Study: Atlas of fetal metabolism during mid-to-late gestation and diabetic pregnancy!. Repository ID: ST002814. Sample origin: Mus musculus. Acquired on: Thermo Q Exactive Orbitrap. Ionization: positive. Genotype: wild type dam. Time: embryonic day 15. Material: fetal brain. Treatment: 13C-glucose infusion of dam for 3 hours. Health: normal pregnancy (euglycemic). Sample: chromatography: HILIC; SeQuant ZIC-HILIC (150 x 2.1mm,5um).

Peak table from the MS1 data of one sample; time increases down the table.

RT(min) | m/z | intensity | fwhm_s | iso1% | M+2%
23.92 | 170.997 | 6.0e3 | 93 | - | -
23.92 | 209.012 | 5.7e3 | 94 | - | -
23.92 | 139.987 | 4.9e3 | 72 | - | -
23.98 | 200.967 | 2.7e4 | 160 | - | -
23.98 | 216.978 | 7.6e3 | 157 | - | -
23.98 | 322.035 | 6.4e3 | 119 | - | -
24.04 | 194.997 | 4.2e4 | 143 | - | -
24.16 | 207.017 | 1.5e4 | 147 | - | -
24.16 | 181.996 | 1.0e4 | 140 | - | -
24.16 | 181.014 | 4.9e3 | 76 | - | -
24.16 | 225.195 | 4.0e3 | 36 | - | -
24.16 | 319.165 | 3.9e3 | 22 | - | -
24.22 | 193.001 | 1.1e5 | 139 | - | -
24.22 | 214.983 | 1.9e4 | 178 | - | -
24.22 | 194.153 | 9.6e3 | 58 | - | -
24.22 | 244.262 | 5.7e3 | 47 | - | -
24.22 | 212.070 | 5.5e3 | 29 | - | -
24.22 | 183.017 | 5.3e3 | 69 | - | -
24.22 | 219.195 | 5.0e3 | 97 | - | -
24.22 | 161.117 | 4.2e3 | 22 | - | -
24.22 | 164.107 | 3.9e3 | 18 | - | -
24.28 | 212.075 | 8.2e3 | 29 | - | -
24.28 | 393.284 | 5.0e3 | 212 | - | -
24.28 | 230.130 | 4.9e3 | 33 | - | -
24.28 | 177.148 | 4.4e3 | 29 | - | -
24.28 | 215.157 | 4.3e3 | 47 | - | -
24.28 | 269.210 | 3.9e3 | 47 | - | -
24.28 | 137.071 | 3.9e3 | 40 | - | -
24.28 | 452.392 | 3.8e3 | 51 | - | -
24.40 | 177.085 | 5.0e3 | 90 | - | -
24.40 | 323.168 | 4.9e3 | 161 | - | -
24.40 | 224.091 | 4.1e3 | 58 | - | -
24.40 | 324.143 | 3.9e3 | 47 | - | -
24.46 | 245.210 | 4.8e3 | 58 | - | -
24.52 | 220.177 | 5.7e3 | 171 | - | -
24.58 | 309.180 | 5.1e3 | 131 | - | -
24.58 | 137.132 | 4.9e3 | 83 | - | -
24.58 | 140.070 | 4.2e3 | 32 | - | -
24.58 | 136.104 | 4.0e3 | 33 | - | -
24.64 | 159.149 | 8.2e3 | 223 | - | -
24.64 | 195.137 | 4.3e3 | 57 | - | -
24.64 | 380.335 | 4.2e3 | 61 | - | -
24.64 | 119.085 | 3.9e3 | 22 | - | -
24.70 | 225.184 | 5.1e3 | 140 | - | -
24.70 | 201.148 | 5.1e3 | 202 | - | -
24.70 | 198.148 | 4.3e3 | 79 | - | -
24.76 | 177.148 | 4.4e3 | 50 | - | -
24.82 | 212.062 | 1.8e4 | 32 | - | -
24.87 | 409.243 | 5.9e3 | 160 | - | -
24.87 | 199.132 | 5.0e3 | 107 | - | -
24.87 | 424.361 | 4.9e3 | 79 | - | -
24.87 | 209.060 | 4.8e3 | 36 | - | -
24.87 | 251.127 | 4.8e3 | 178 | - | -
24.87 | 410.182 | 4.3e3 | 32 | - | -
24.87 | 155.081 | 4.2e3 | 36 | - | -
24.87 | 211.096 | 4.2e3 | 75 | - | -
24.87 | 237.077 | 4.1e3 | 35 | - | -
24.87 | 202.122 | 3.8e3 | 35 | - | -
24.93 | 212.013 | 2.8e4 | 82 | - | -
24.93 | 171.120 | 8.1e3 | 57 | - | -
24.93 | 171.053 | 8.0e3 | 65 | - | -
24.93 | 258.278 | 5.9e3 | 57 | - | -
24.93 | 139.075 | 4.9e3 | 164 | - | -
24.93 | 247.226 | 4.3e3 | 68 | - | -
24.93 | 251.199 | 4.3e3 | 39 | - | -
25.06 | 134.071 | 4.3e3 | 43 | - | -
25.06 | 333.188 | 3.7e3 | 39 | - | -
25.17 | 212.074 | 8.9e3 | 22 | - | -
25.17 | 241.179 | 4.8e3 | 50 | - | -
25.17 | 124.039 | 4.5e3 | 60 | - | -
25.23 | 243.194 | 5.5e3 | 240 | - | -
25.23 | 111.080 | 4.5e3 | 18 | - | -
25.23 | 143.070 | 4.1e3 | 21 | - | -
25.23 | 242.138 | 3.7e3 | 29 | - | -
25.29 | 171.102 | 6.4e3 | 42 | - | -
25.29 | 194.128 | 4.0e3 | 32 | - | -
25.35 | 230.247 | 6.1e4 | 43 | 17 | -
25.35 | 137.024 | 4.4e3 | 107 | - | -
25.35 | 168.101 | 3.8e3 | 29 | - | -
25.41 | 212.010 | 1.5e4 | 57 | - | -
25.41 | 230.130 | 5.0e3 | 25 | - | -
25.41 | 179.106 | 4.4e3 | 175 | - | -
25.53 | 212.127 | 2.8e4 | 39 | - | -
25.53 | 171.172 | 1.0e4 | 74 | - | -
25.53 | 171.120 | 8.2e3 | 42 | - | -
25.58 | 177.085 | 4.3e3 | 21 | - | -
25.65 | 212.059 | 2.6e4 | 67 | - | -
25.65 | 135.116 | 6.6e3 | 225 | - | -
25.70 | 304.299 | 1.6e4 | 53 | - | -
25.70 | 171.103 | 6.6e3 | 112 | - | -
25.70 | 344.226 | 4.6e3 | 118 | - | -
25.70 | 212.024 | 4.3e3 | 35 | - | -
25.76 | 526.429 | 5.1e3 | 164 | - | -
25.76 | 193.143 | 5.0e3 | 213 | - | -
25.76 | 110.060 | 5.0e3 | 154 | - | -
25.76 | 211.143 | 4.7e3 | 85 | - | -
25.76 | 142.026 | 4.6e3 | 81 | - | -
25.76 | 205.143 | 4.2e3 | 28 | - | -
25.76 | 89.071 | 4.2e3 | 81 | - | -
25.82 | 212.130 | 2.5e4 | 31 | - | -
25.82 | 341.217 | 6.8e3 | 168 | - | -
25.82 | 410.183 | 5.3e3 | 35 | - | -
25.82 | 173.128 | 5.1e3 | 56 | - | -
25.82 | 424.361 | 5.1e3 | 42 | - | -
25.82 | 224.091 | 5.0e3 | 123 | - | -
25.82 | 254.149 | 4.5e3 | 154 | - | -
25.82 | 122.096 | 3.8e3 | 21 | - | -
25.88 | 212.177 | 3.5e4 | 74 | - | -
25.88 | 202.216 | 2.5e4 | 42 | - | -
25.88 | 167.081 | 5.0e3 | 204 | - | -
25.88 | 138.091 | 4.4e3 | 153 | - | -
25.88 | 218.110 | 4.3e3 | 46 | - | -
25.88 | 195.113 | 3.8e3 | 25 | - | -
25.99 | 134.081 | 5.4e3 | 119 | - | -
26.05 | 212.014 | 2.8e4 | 42 | - | -
26.05 | 468.387 | 5.1e3 | 103 | - | -
26.05 | 215.138 | 4.5e3 | 117 | - | -
26.11 | 228.268 | 8.5e3 | 112 | - | -
26.11 | 490.978 | 6.2e3 | 32 | - | -
26.11 | 148.096 | 4.9e3 | 92 | - | -
26.11 | 247.226 | 4.7e3 | 42 | - | -
26.11 | 346.030 | 4.3e3 | 28 | - | -
26.17 | 177.085 | 4.4e3 | 69 | - | -
26.17 | 257.098 | 4.0e3 | 21 | - | -
26.23 | 170.081 | 4.4e3 | 87 | - | -
26.23 | 199.096 | 4.1e3 | 63 | - | -
26.29 | 212.070 | 7.9e3 | 73 | - | -
26.35 | 187.224 | 5.2e3 | 90 | - | -
26.35 | 136.112 | 5.0e3 | 95 | - | -
26.40 | 211.096 | 4.5e3 | 66 | - | -
26.46 | 214.252 | 5.4e3 | 118 | - | -
26.52 | 174.185 | 3.8e3 | 31 | - | -
26.57 | 113.060 | 4.6e3 | 65 | - | -
26.63 | 200.237 | 1.2e4 | 66 | - | -
26.63 | 230.117 | 5.0e3 | 162 | - | -
26.63 | 213.195 | 4.7e3 | 38 | - | -
26.63 | 119.085 | 4.2e3 | 35 | - | -
26.69 | 158.190 | 3.5e4 | 72 | - | -
26.69 | 214.216 | 7.2e3 | 63 | - | -
26.69 | 110.060 | 4.4e3 | 27 | - | -
26.69 | 234.170 | 4.0e3 | 24 | - | -
26.69 | 195.113 | 4.0e3 | 31 | - | -
26.75 | 212.011 | 3.2e4 | 24 | - | -
26.75 | 194.153 | 7.1e3 | 62 | - | -
26.75 | 410.182 | 5.1e3 | 83 | - | -
26.75 | 231.158 | 4.9e3 | 208 | - | -
26.75 | 232.190 | 4.9e3 | 158 | - | -
26.75 | 283.102 | 4.9e3 | 69 | - | -
26.75 | 215.138 | 4.9e3 | 14 | - | -
26.75 | 196.133 | 4.3e3 | 28 | - | -
26.75 | 192.138 | 4.2e3 | 52 | - | -
26.75 | 238.199 | 4.1e3 | 62 | - | -
26.75 | 134.071 | 3.9e3 | 35 | - | -
26.81 | 186.221 | 4.3e4 | 196 | - | -
26.81 | 315.148 | 5.1e3 | 24 | - | -
26.81 | 161.117 | 4.7e3 | 157 | - | -
26.92 | 213.094 | 2.5e4 | 21 | - | -
26.92 | 155.070 | 4.6e3 | 38 | - | -
26.92 | 139.086 | 4.5e3 | 38 | - | -
26.92 | 102.128 | 4.1e3 | 35 | - | -
26.98 | 148.096 | 4.9e3 | 21 | - | -
26.98 | 205.143 | 4.6e3 | 52 | - | -
27.04 | 212.052 | 1.5e4 | 129 | - | -
27.09 | 515.985 | 4.8e3 | 135 | - | -
27.15 | 212.127 | 3.4e4 | 73 | - | -
27.15 | 292.034 | 4.9e3 | 21 | - | -
27.15 | 140.070 | 4.8e3 | 135 | - | -
27.15 | 137.025 | 4.4e3 | 27 | - | -
27.21 | 211.143 | 5.9e3 | 87 | - | -
27.21 | 309.180 | 4.8e3 | 31 | - | -
27.26 | 371.314 | 4.6e3 | 24 | - | -
27.32 | 323.168 | 4.9e3 | 55 | - | -
27.38 | 312.143 | 3.9e3 | 24 | - | -
27.43 | 112.051 | 4.5e3 | 69 | - | -
27.49 | 139.075 | 4.6e3 | 45 | - | -
27.55 | 230.117 | 4.8e3 | 24 | - | -
27.61 | 136.112 | 4.9e3 | 28 | - | -
27.61 | 315.149 | 4.4e3 | 31 | - | -
27.67 | 234.089 | 6.5e3 | 218 | - | -
27.73 | 174.148 | 5.5e3 | 66 | - | -
27.73 | 421.198 | 4.6e3 | 24 | - | -
